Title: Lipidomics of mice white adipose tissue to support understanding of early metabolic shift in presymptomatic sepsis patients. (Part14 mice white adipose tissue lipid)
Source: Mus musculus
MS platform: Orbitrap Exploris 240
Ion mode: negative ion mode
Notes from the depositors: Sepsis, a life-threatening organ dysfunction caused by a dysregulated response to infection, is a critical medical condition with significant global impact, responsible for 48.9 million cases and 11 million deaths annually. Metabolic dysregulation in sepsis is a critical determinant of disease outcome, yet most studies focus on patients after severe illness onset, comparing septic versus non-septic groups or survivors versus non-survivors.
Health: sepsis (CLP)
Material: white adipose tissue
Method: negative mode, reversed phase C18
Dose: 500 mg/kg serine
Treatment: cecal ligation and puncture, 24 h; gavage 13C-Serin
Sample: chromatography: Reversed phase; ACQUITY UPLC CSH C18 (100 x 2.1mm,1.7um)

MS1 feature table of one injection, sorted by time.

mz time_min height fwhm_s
1016.479 7.73 1.7e5 10
1000.505 7.74 5.6e5 11
1007.536 7.74 2.3e5 10
641.106 7.74 2.3e5 7
820.552 7.74 1.7e5 12
954.507 7.74 1.7e5 9
210.950 7.75 7.0e5 25
346.018 7.75 1.4e5 24
494.245 7.76 1.5e5 18
313.968 7.77 1.9e5 17
836.543 7.77 1.6e5 9
512.166 7.78 2.0e5 19
204.974 7.78 1.6e5 29
219.845 7.80 6.3e5 18
299.002 7.80 3.0e5 24
261.892 7.80 2.2e5 17
263.889 7.80 1.6e5 17
688.492 7.81 1.6e5 9
221.842 7.83 4.0e5 16
977.133 7.83 1.6e5 10
852.063 7.85 1.0e6 7
722.513 7.85 1.7e5 8
842.034 7.85 1.5e5 6
761.581 7.86 2.0e5 7
854.061 7.87 1.2e6 7
872.119 7.87 5.4e5 8
844.033 7.87 2.2e5 7
205.840 7.88 3.3e5 17
939.161 7.88 2.3e5 9
897.188 7.88 2.0e5 9
925.074 7.88 1.9e5 10
947.181 7.89 1.0e6 10
932.102 7.89 4.8e5 9
1007.148 7.89 4.7e5 10
601.247 7.89 4.5e5 8
788.525 7.89 3.6e5 9
1038.077 7.89 2.9e5 10
217.866 7.89 2.6e5 17
898.186 7.89 2.3e5 9
593.215 7.89 2.3e5 9
